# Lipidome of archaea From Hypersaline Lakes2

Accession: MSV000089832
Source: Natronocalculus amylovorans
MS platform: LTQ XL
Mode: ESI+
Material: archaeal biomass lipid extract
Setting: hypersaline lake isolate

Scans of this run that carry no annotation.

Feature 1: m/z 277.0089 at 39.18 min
193.0757; 2 / 216.9794; 100 / 258.8964; 11

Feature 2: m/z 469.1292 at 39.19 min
249.0332; 26 / 250.0715; 3 / 250.8851; 11 / 283.1368; 3 / 292.9035; 4 / 338.2668; 10 / 383.9998; 100 / 385.0633; 20 / 414.9779; 2 / 422.4837; 3 / 430.8308; 10 / 431.7256; 3 / 432.9496; 5 / 448.9996; 5 / 450.2384; 4 / 451.0736; 14 / 451.9754; 4 / 453.0182; 3 / 467.0102; 4

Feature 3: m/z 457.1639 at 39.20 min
234.9181; 45 / 235.9147; 8 / 237.0244; 3 / 278.9971; 4 / 338.2288; 3 / 383.9382; 100 / 384.9702; 12 / 420.8299; 4 / 436.8259; 3 / 438.0222; 3 / 439.0168; 7 / 440.1130; 5 / 441.0543; 3 / 454.8968; 26

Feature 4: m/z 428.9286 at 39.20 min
235.0734; 24 / 269.0964; 2 / 336.2083; 12 / 337.1876; 2 / 338.2250; 8 / 356.0779; 5 / 366.0407; 14 / 381.3646; 4 / 382.0648; 21 / 383.1780; 11 / 384.0589; 100 / 385.0480; 14 / 390.8121; 6 / 392.8206; 4 / 408.9431; 10 / 409.8838; 4 / 411.1848; 16 / 411.9264; 33 / 412.9418; 5 / 427.0436; 3

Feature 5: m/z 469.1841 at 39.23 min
248.9346; 28 / 250.1354; 6 / 250.9972; 19 / 283.1018; 2 / 338.1839; 10 / 339.3419; 3 / 384.0013; 100 / 385.1689; 14 / 421.9332; 3 / 430.8570; 5 / 431.7398; 3 / 432.8651; 6 / 449.0453; 4 / 450.2958; 5 / 451.0404; 15 / 452.1436; 4 / 453.0782; 2 / 467.2553; 6

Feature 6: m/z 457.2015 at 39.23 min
234.8809; 50 / 236.0458; 6 / 237.0676; 3 / 278.9068; 3 / 383.9840; 100 / 385.0416; 11 / 420.8097; 2 / 421.7493; 3 / 436.9184; 5 / 438.0135; 3 / 439.0575; 8 / 440.0321; 2 / 440.8654; 3 / 454.9141; 25

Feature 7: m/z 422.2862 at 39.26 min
212.0205; 3 / 239.0908; 26 / 275.8842; 5 / 285.0457; 4 / 303.0729; 5 / 336.0915; 6 / 341.2365; 3 / 358.9649; 3 / 361.0333; 44 / 362.0359; 12 / 362.8816; 14 / 374.7027; 10 / 375.9306; 8 / 377.0497; 12 / 377.9480; 3 / 385.1732; 7 / 385.9792; 8 / 387.0057; 4 / 402.8963; 24 / 404.0897; 13 / 405.0351; 35 / 420.0164; 100

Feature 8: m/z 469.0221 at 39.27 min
248.9264; 33 / 250.0128; 4 / 250.9952; 16 / 283.1092; 4 / 293.0696; 4 / 338.2238; 8 / 382.1772; 2 / 383.9579; 100 / 385.1772; 12 / 407.1344; 2 / 422.0186; 3 / 422.7890; 3 / 430.8482; 12 / 431.8306; 4 / 432.8456; 6 / 448.9550; 5 / 450.1154; 5 / 451.0447; 14 / 452.1368; 5 / 453.0363; 3 / 467.1039; 8

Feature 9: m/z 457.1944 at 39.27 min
234.9519; 62 / 236.0237; 8 / 236.8269; 3 / 278.9418; 3 / 338.1766; 3 / 383.9910; 100 / 385.0898; 7 / 409.0341; 2 / 410.2721; 2 / 411.8080; 2 / 420.7260; 2 / 421.8711; 2 / 436.9274; 5 / 438.1082; 4 / 439.0701; 7 / 440.1303; 4 / 441.1617; 3 / 454.9655; 31

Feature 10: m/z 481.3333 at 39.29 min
97.1000; 4 / 140.1445; 100 / 141.1172; 8 / 262.8210; 5 / 283.0921; 14 / 303.0100; 13 / 303.9129; 6 / 342.1585; 58 / 343.1227; 9 / 418.9710; 5 / 420.0994; 5 / 420.9983; 6 / 435.7641; 6 / 437.0624; 7 / 444.0202; 5 / 444.9720; 18 / 461.0433; 10 / 462.1348; 17 / 463.0823; 27 / 464.0027; 13 / 465.1280; 19 / 478.9750; 84

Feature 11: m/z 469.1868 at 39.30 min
249.0589; 46 / 249.8786; 5 / 250.8857; 26 / 293.0845; 3 / 338.2458; 8 / 384.0305; 100 / 385.1800; 23 / 406.7445; 3 / 408.0890; 3 / 414.9234; 3 / 422.0664; 5 / 423.0520; 6 / 430.8231; 11 / 431.8881; 6 / 432.9094; 9 / 433.8504; 4 / 449.0218; 12 / 450.0857; 5 / 451.0396; 25 / 452.0991; 5 / 452.9670; 4 / 466.9937; 11

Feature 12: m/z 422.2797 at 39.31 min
148.9943; 3 / 235.1180; 3 / 239.0034; 28 / 241.2066; 4 / 302.9681; 5 / 313.2496; 3 / 335.0736; 3 / 348.3942; 4 / 359.7974; 3 / 360.9025; 27 / 362.0343; 12 / 362.9764; 12 / 374.8188; 5 / 376.0161; 7 / 377.1366; 7 / 384.8795; 11 / 385.8831; 4 / 386.9070; 4 / 403.0303; 18 / 404.1472; 12 / 405.0562; 25 / 420.0144; 100

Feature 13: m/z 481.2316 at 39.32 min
140.1058; 100 / 141.1543; 13 / 283.1071; 13 / 302.9520; 8 / 342.0766; 66 / 343.1485; 14 / 406.1671; 5 / 418.9442; 4 / 419.8758; 5 / 421.2259; 5 / 422.1047; 5 / 426.9456; 4 / 433.9776; 5 / 435.0019; 10 / 444.9206; 22 / 446.0562; 6 / 460.9142; 7 / 461.8729; 14 / 463.1127; 21 / 464.1670; 14 / 465.0802; 25 / 478.9721; 51

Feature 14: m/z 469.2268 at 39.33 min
248.9573; 20 / 250.0432; 3 / 250.8704; 17 / 282.9661; 3 / 338.2545; 10 / 384.0470; 100 / 384.9497; 21 / 407.0070; 3 / 420.8131; 4 / 422.1042; 7 / 422.9201; 3 / 423.7439; 3 / 430.8676; 19 / 431.7922; 5 / 432.7714; 10 / 433.8807; 4 / 448.9037; 6 / 449.9969; 7 / 451.0143; 27 / 452.0075; 8 / 453.1312; 5 / 467.1181; 10

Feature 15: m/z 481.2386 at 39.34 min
97.0122; 4 / 140.0424; 100 / 141.1045; 11 / 283.0290; 16 / 303.1071; 7 / 342.1010; 58 / 343.1782; 12 / 419.0978; 8 / 420.0810; 5 / 421.0774; 6 / 422.1546; 6 / 434.9883; 5 / 435.8427; 4 / 443.9626; 5 / 444.8957; 11 / 446.7852; 5 / 461.1214; 7 / 462.0938; 14 / 463.0030; 27 / 464.0284; 15 / 465.0919; 32 / 479.0591; 35

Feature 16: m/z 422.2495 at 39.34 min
106.9935; 5 / 208.9214; 4 / 239.0009; 35 / 275.1649; 4 / 303.0364; 7 / 335.0714; 5 / 360.1227; 5 / 360.9281; 28 / 361.9936; 10 / 363.1180; 14 / 364.8551; 5 / 374.8416; 9 / 375.9889; 11 / 376.8927; 6 / 378.6566; 6 / 384.8895; 6 / 387.0301; 6 / 403.0207; 29 / 403.8669; 16 / 404.9756; 31 / 406.0693; 6 / 420.0820; 100

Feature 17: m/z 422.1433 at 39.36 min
86.0701; 17 / 209.0731; 7 / 239.0448; 29 / 335.2429; 6 / 336.1784; 4 / 336.9877; 4 / 360.1383; 5 / 360.9482; 23 / 361.9422; 6 / 362.9209; 13 / 374.1845; 7 / 375.0213; 7 / 376.1638; 10 / 376.9840; 7 / 379.0752; 4 / 384.9587; 15 / 386.9799; 5 / 402.3709; 10 / 403.0730; 28 / 404.0648; 17 / 405.0804; 33 / 420.0294; 100

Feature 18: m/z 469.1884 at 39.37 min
248.9955; 20 / 250.9560; 18 / 272.9275; 3 / 283.0437; 4 / 338.2386; 8 / 384.0103; 100 / 384.9560; 18 / 409.1123; 4 / 410.9941; 2 / 422.0846; 8 / 423.1969; 5 / 423.9942; 2 / 430.7707; 22 / 431.7763; 5 / 432.9460; 10 / 448.9214; 9 / 449.7875; 3 / 450.9802; 29 / 452.0529; 10 / 453.0107; 5 / 460.7388; 2 / 467.0292; 14

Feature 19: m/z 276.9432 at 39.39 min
198.9845; 12 / 216.9965; 100 / 238.9555; 3 / 258.9750; 19

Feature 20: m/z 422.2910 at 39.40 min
239.1094; 28 / 240.1010; 8 / 241.2161; 5 / 253.1052; 4 / 274.9806; 4 / 303.0024; 4 / 336.1618; 5 / 350.0339; 4 / 361.0413; 27 / 361.9314; 10 / 362.9180; 11 / 363.9749; 4 / 374.7401; 10 / 375.8537; 13 / 377.2798; 9 / 384.9199; 8 / 402.0209; 5 / 403.0917; 26 / 403.9907; 12 / 405.0222; 47 / 405.9525; 6 / 420.0561; 100

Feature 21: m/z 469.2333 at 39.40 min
249.1175; 20 / 250.8501; 19 / 283.0048; 3 / 338.2308; 8 / 339.2918; 2 / 384.1080; 100 / 384.9178; 30 / 409.0420; 3 / 415.0064; 2 / 421.9204; 8 / 424.8297; 3 / 430.8310; 17 / 431.8067; 13 / 432.9372; 13 / 434.0196; 3 / 448.8453; 10 / 449.9284; 7 / 451.0512; 29 / 452.2006; 11 / 453.0877; 4 / 461.0025; 3 / 467.1020; 12

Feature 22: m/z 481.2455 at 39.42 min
140.1388; 100 / 141.0830; 13 / 267.1168; 5 / 283.0879; 16 / 302.9757; 5 / 342.1753; 53 / 343.1731; 12 / 421.0724; 7 / 422.0129; 6 / 426.9919; 8 / 433.8283; 10 / 434.9995; 8 / 435.9627; 15 / 436.8654; 6 / 444.1423; 7 / 444.9876; 29 / 445.8470; 5 / 461.2918; 13 / 463.3777; 18 / 464.1898; 22 / 465.0350; 32 / 479.0578; 62

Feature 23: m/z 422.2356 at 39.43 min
170.9471; 6 / 207.0713; 5 / 239.0393; 27 / 335.1054; 4 / 354.9946; 3 / 359.7182; 4 / 360.9946; 35 / 362.1199; 13 / 363.0806; 11 / 374.9062; 10 / 376.0863; 9 / 377.0415; 5 / 379.1348; 4 / 384.9595; 4 / 386.2124; 6 / 386.9501; 7 / 391.9563; 4 / 402.8846; 34 / 404.0674; 15 / 404.9755; 36 / 405.8611; 7 / 420.0040; 100

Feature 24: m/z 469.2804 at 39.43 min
249.0046; 18 / 251.0314; 18 / 283.0977; 5 / 338.2369; 10 / 383.9576; 100 / 385.1553; 19 / 408.9839; 4 / 410.9294; 4 / 412.9955; 5 / 413.9720; 4 / 422.0423; 12 / 423.0150; 7 / 430.8528; 21 / 431.8685; 11 / 432.9365; 12 / 448.7135; 10 / 449.3339; 5 / 450.0822; 11 / 451.0152; 29 / 452.0969; 11 / 453.0924; 8 / 467.1151; 21

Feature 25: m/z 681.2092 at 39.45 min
546.8521; 3 / 608.6705; 6 / 662.4897; 6 / 663.1047; 100 / 664.1749; 45 / 665.2160; 3 / 672.8340; 19 / 673.8075; 3

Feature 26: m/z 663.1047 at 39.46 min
551.1144; 17 / 552.2335; 6 / 607.0970; 100 / 608.2113; 37

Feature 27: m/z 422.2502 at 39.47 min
208.9504; 6 / 239.0661; 19 / 239.8643; 3 / 275.8736; 5 / 301.9980; 3 / 353.0641; 4 / 360.8286; 31 / 361.9734; 7 / 362.9839; 15 / 368.9507; 4 / 374.0636; 4 / 374.8412; 9 / 375.9870; 8 / 376.9986; 8 / 384.9515; 7 / 387.0081; 6 / 402.0948; 8 / 402.9941; 22 / 403.9196; 18 / 404.9942; 26 / 405.8094; 4 / 419.9990; 100

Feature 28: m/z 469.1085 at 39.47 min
249.0523; 23 / 251.0157; 13 / 272.8239; 3 / 283.1412; 5 / 338.2036; 8 / 339.3044; 3 / 383.9982; 100 / 385.0911; 21 / 410.0775; 3 / 412.9085; 6 / 420.9583; 3 / 421.9290; 6 / 422.9337; 5 / 430.8728; 30 / 431.9248; 21 / 432.9144; 14 / 448.9385; 16 / 450.2246; 10 / 451.0600; 27 / 452.0102; 5 / 452.9663; 6 / 467.0493; 15

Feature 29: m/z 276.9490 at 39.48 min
199.2114; 19 / 216.9937; 100 / 231.2836; 7 / 258.8376; 3

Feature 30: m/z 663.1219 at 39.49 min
551.1115; 15 / 607.0787; 100 / 608.2444; 11

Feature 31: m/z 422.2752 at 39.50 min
86.1155; 21 / 195.0709; 4 / 206.8987; 6 / 208.9507; 4 / 239.0810; 31 / 275.9764; 3 / 359.6618; 5 / 360.9616; 32 / 362.0114; 11 / 363.0425; 9 / 374.9995; 6 / 376.2268; 8 / 376.9831; 5 / 384.6942; 4 / 387.0991; 7 / 391.8628; 4 / 402.2303; 5 / 402.9722; 25 / 404.2122; 17 / 405.0829; 33 / 406.0386; 6 / 419.9495; 100

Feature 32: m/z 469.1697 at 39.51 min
248.9473; 23 / 250.0390; 3 / 250.9282; 20 / 272.9328; 4 / 283.0757; 4 / 338.2549; 7 / 383.9982; 100 / 385.0373; 20 / 412.8711; 7 / 420.7307; 3 / 421.7949; 11 / 423.9936; 3 / 430.8642; 38 / 431.8869; 11 / 432.8188; 12 / 433.9345; 4 / 448.8901; 12 / 449.8913; 14 / 450.9884; 35 / 452.0776; 7 / 453.0876; 5 / 467.0077; 17

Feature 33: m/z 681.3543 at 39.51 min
546.9072; 3 / 608.7385; 5 / 663.1916; 100 / 664.1582; 46 / 665.0843; 6 / 672.8872; 20 / 673.9693; 3

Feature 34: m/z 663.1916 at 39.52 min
551.1533; 18 / 552.1154; 7 / 607.1346; 100 / 608.1498; 41

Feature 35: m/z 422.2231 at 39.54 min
166.8018; 4 / 168.0000; 3 / 209.0018; 5 / 235.0441; 4 / 239.0249; 21 / 264.9743; 3 / 275.9569; 3 / 360.9887; 26 / 361.9259; 7 / 363.1231; 18 / 374.8327; 11 / 376.0169; 9 / 376.8252; 7 / 379.0796; 4 / 385.4279; 5 / 386.8524; 3 / 402.4620; 12 / 403.0625; 18 / 404.0005; 16 / 405.0569; 30 / 420.0414; 100 / 422.2262; 42

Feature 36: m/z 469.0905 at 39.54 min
248.9315; 31 / 250.1168; 6 / 251.0117; 23 / 272.9520; 4 / 283.1006; 6 / 338.2545; 6 / 383.8897; 100 / 385.0669; 17 / 413.0231; 4 / 420.9703; 4 / 421.9062; 9 / 422.8426; 8 / 430.9037; 42 / 431.9493; 16 / 432.8463; 15 / 433.8041; 4 / 448.9621; 22 / 449.8904; 12 / 450.9206; 28 / 452.0108; 11 / 452.9185; 5 / 467.0685; 19

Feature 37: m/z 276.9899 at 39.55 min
198.8518; 4 / 217.0581; 100 / 231.1108; 5

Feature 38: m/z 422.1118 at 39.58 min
171.0966; 6 / 209.0793; 8 / 239.0035; 29 / 277.0536; 6 / 293.0085; 4 / 336.2134; 6 / 352.8123; 5 / 359.9827; 5 / 360.9614; 46 / 362.0035; 12 / 362.8880; 10 / 373.8761; 7 / 375.0521; 11 / 376.1521; 9 / 377.0369; 9 / 384.7843; 8 / 387.2356; 7 / 402.8462; 43 / 404.2199; 33 / 405.1877; 26 / 405.9823; 6 / 420.0240; 100

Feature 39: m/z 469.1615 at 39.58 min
249.0336; 26 / 251.0280; 22 / 272.8642; 5 / 283.0438; 6 / 338.2994; 8 / 383.9836; 100 / 385.1652; 18 / 407.0755; 5 / 410.9498; 5 / 413.0959; 6 / 414.9199; 4 / 421.8739; 10 / 422.9494; 4 / 430.9014; 45 / 431.8434; 16 / 432.8640; 20 / 449.0870; 16 / 450.1422; 8 / 450.9820; 32 / 452.0450; 8 / 453.1110; 7 / 467.0441; 20

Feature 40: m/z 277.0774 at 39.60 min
198.9267; 14 / 214.0269; 3 / 216.8629; 100 / 231.0042; 3 / 258.9631; 9

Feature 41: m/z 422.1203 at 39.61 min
167.0562; 6 / 171.1678; 5 / 239.0599; 25 / 239.9977; 5 / 302.8181; 6 / 335.1110; 4 / 336.2518; 5 / 337.1216; 4 / 359.1766; 6 / 359.9267; 6 / 360.9673; 32 / 361.9226; 8 / 362.9058; 12 / 366.7914; 4 / 373.8814; 4 / 375.0338; 6 / 376.2951; 9 / 384.9090; 10 / 402.8897; 26 / 404.2016; 17 / 405.2246; 39 / 420.0509; 100

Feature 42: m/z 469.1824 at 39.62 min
249.0140; 18 / 249.9946; 6 / 250.9611; 23 / 272.8636; 5 / 338.1889; 5 / 339.1431; 4 / 383.9402; 100 / 385.1068; 14 / 412.7962; 6 / 414.9008; 4 / 421.8934; 8 / 422.9665; 8 / 423.9012; 4 / 430.8826; 46 / 431.9167; 16 / 432.7943; 18 / 448.8134; 19 / 449.8880; 11 / 450.9761; 32 / 452.0471; 10 / 453.0848; 7 / 467.0367; 18

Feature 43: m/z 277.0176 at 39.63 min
163.1071; 13 / 199.0080; 9 / 214.7579; 3 / 217.0623; 100 / 231.1125; 13 / 257.7732; 3 / 259.0939; 15

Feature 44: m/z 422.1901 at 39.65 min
86.0199; 9 / 126.9965; 5 / 239.1067; 19 / 242.9962; 6 / 274.8792; 5 / 359.8522; 5 / 360.8860; 22 / 361.9125; 7 / 363.0841; 12 / 374.4447; 10 / 375.9200; 16 / 377.0236; 7 / 378.0888; 5 / 384.9879; 9 / 386.3828; 6 / 387.0999; 7 / 403.0939; 21 / 404.0453; 20 / 404.9664; 36 / 405.9024; 11 / 413.7554; 5 / 420.0317; 100

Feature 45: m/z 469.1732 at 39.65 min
248.9245; 26 / 250.9355; 25 / 283.0713; 5 / 338.1105; 11 / 383.9541; 100 / 385.0031; 21 / 412.8656; 4 / 414.1187; 5 / 414.8855; 4 / 421.0194; 3 / 421.9312; 7 / 422.8105; 6 / 423.7431; 4 / 430.7844; 45 / 431.8924; 21 / 432.8883; 23 / 448.8866; 19 / 449.8652; 13 / 450.9555; 33 / 451.9659; 13 / 453.0256; 7 / 467.0518; 21

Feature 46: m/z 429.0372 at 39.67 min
234.9225; 27 / 269.2252; 3 / 336.1797; 16 / 337.2846; 4 / 338.2185; 15 / 339.1987; 3 / 356.0139; 6 / 366.0430; 13 / 380.9953; 4 / 382.0841; 30 / 383.2198; 17 / 384.0033; 100 / 385.1147; 20 / 408.8933; 8 / 409.9607; 5 / 411.0886; 22 / 411.8338; 36 / 412.9357; 5 / 426.9656; 8

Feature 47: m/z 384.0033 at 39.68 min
336.2386; 17 / 337.4058; 8 / 338.1078; 100 / 339.2232; 19

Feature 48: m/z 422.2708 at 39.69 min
86.0807; 15 / 148.8815; 6 / 239.0539; 19 / 240.0450; 5 / 274.9984; 4 / 277.0404; 4 / 336.1451; 5 / 359.9912; 4 / 361.0183; 29 / 361.8732; 14 / 363.0352; 15 / 374.8589; 4 / 376.1217; 10 / 379.7826; 5 / 385.1405; 4 / 386.9651; 7 / 402.1407; 4 / 403.1012; 29 / 404.1507; 18 / 405.0224; 36 / 406.0705; 7 / 420.0345; 100

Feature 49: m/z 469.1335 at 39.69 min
248.9796; 29 / 250.9727; 28 / 283.0674; 4 / 338.1927; 7 / 384.0082; 100 / 385.0851; 16 / 407.0038; 5 / 409.0154; 5 / 412.9358; 4 / 414.9977; 5 / 421.9547; 9 / 423.1046; 4 / 430.8680; 50 / 431.9208; 24 / 432.9242; 22 / 433.9638; 5 / 448.8251; 20 / 449.9847; 15 / 451.0463; 33 / 452.0110; 8 / 453.0216; 5 / 466.9410; 17

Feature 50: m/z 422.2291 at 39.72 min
167.0634; 4 / 206.8526; 3 / 208.9401; 5 / 227.1013; 3 / 239.0943; 17 / 275.9937; 5 / 307.3617; 4 / 334.8652; 4 / 359.8775; 9 / 360.9015; 20 / 361.9751; 6 / 363.0795; 20 / 375.9125; 9 / 376.9228; 7 / 385.0047; 7 / 386.2631; 8 / 402.3338; 13 / 403.1310; 22 / 404.2580; 22 / 405.0220; 33 / 405.9464; 6 / 419.9892; 100

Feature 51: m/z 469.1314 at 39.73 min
249.0009; 35 / 250.0515; 8 / 251.0240; 37 / 272.9404; 6 / 283.0736; 7 / 338.2309; 5 / 383.9926; 100 / 385.1634; 18 / 412.8919; 6 / 421.1445; 6 / 421.9698; 13 / 422.9991; 4 / 430.8471; 62 / 431.9897; 17 / 432.8235; 14 / 433.7665; 3 / 448.8296; 29 / 450.0501; 20 / 451.0762; 40 / 451.9742; 13 / 453.0910; 7 / 467.0365; 23

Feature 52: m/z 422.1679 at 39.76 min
167.0835; 3 / 208.9936; 7 / 235.0326; 3 / 239.0846; 28 / 240.1208; 7 / 274.7454; 4 / 284.9831; 4 / 335.9789; 3 / 360.9791; 29 / 362.0362; 12 / 362.9465; 11 / 363.9782; 4 / 374.8973; 10 / 376.1932; 14 / 377.2121; 7 / 385.1423; 4 / 402.2078; 5 / 403.0204; 33 / 404.0134; 19 / 405.0008; 23 / 406.0833; 6 / 419.9458; 100

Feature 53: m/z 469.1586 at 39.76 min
248.9140; 24 / 250.1875; 5 / 250.9891; 30 / 254.8972; 4 / 272.9209; 6 / 338.2218; 11 / 383.9823; 100 / 385.1120; 22 / 410.9600; 5 / 412.9284; 6 / 421.7985; 10 / 422.9356; 7 / 423.9987; 5 / 430.8808; 63 / 431.8644; 22 / 432.8580; 24 / 448.8891; 21 / 449.8873; 12 / 450.9288; 39 / 452.0191; 15 / 452.9915; 11 / 467.0414; 21

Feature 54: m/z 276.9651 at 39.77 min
199.0108; 20 / 217.0204; 100 / 259.0734; 19

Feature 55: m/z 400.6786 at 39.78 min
86.0280; 14 / 283.1698; 11 / 296.3131; 8 / 308.1881; 15 / 310.2894; 8 / 315.0336; 13 / 337.0497; 9 / 339.1670; 15 / 340.9605; 13 / 353.1572; 33 / 354.0989; 38 / 354.8445; 18 / 355.9394; 100 / 357.0906; 9 / 362.9650; 13 / 365.0755; 10 / 380.8981; 39 / 381.9247; 38 / 382.9584; 97 / 383.8864; 37 / 384.9664; 34 / 399.0288; 24

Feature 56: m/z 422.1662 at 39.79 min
86.1105; 19 / 127.1197; 4 / 208.0668; 4 / 239.0916; 25 / 240.0159; 9 / 275.7455; 7 / 340.9730; 4 / 359.7815; 5 / 361.0477; 59 / 361.7998; 9 / 362.9945; 16 / 363.8992; 4 / 374.8157; 7 / 377.0027; 8 / 385.0550; 8 / 387.1073; 9 / 402.2403; 9 / 402.9505; 18 / 404.1110; 27 / 405.0535; 34 / 420.0783; 100 / 422.1671; 55

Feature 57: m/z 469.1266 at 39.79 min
248.9030; 30 / 250.1505; 7 / 251.0369; 31 / 272.9328; 5 / 283.1821; 7 / 338.1877; 7 / 383.9843; 100 / 385.1453; 19 / 412.8629; 8 / 421.4570; 8 / 422.9862; 8 / 423.9153; 5 / 430.9037; 58 / 431.8612; 26 / 432.8378; 19 / 433.9079; 5 / 448.9507; 17 / 450.1232; 13 / 450.9887; 34 / 452.0731; 11 / 452.9869; 7 / 467.0980; 17

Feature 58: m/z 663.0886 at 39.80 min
551.0950; 19 / 607.1279; 100 / 608.0894; 10

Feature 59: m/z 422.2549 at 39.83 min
86.0869; 14 / 239.0453; 16 / 240.0160; 3 / 333.2630; 3 / 338.2767; 3 / 343.2448; 3 / 360.9574; 19 / 361.8770; 4 / 362.9708; 15 / 364.0926; 3 / 374.8150; 9 / 376.0922; 12 / 377.0762; 6 / 384.8596; 5 / 385.9472; 5 / 386.9882; 7 / 402.2589; 9 / 403.0331; 12 / 403.9070; 12 / 404.9312; 31 / 405.8196; 8 / 420.0089; 100

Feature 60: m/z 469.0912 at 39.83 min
249.0852; 30 / 250.8524; 41 / 272.9881; 7 / 283.0896; 4 / 338.2910; 7 / 384.0461; 100 / 385.1698; 23 / 406.9228; 4 / 412.9266; 6 / 415.0243; 4 / 420.7831; 5 / 421.9964; 12 / 422.9597; 13 / 430.7876; 67 / 431.8284; 24 / 432.9283; 23 / 448.8972; 16 / 449.8408; 15 / 450.9676; 38 / 452.1378; 15 / 452.9092; 6 / 467.0753; 20
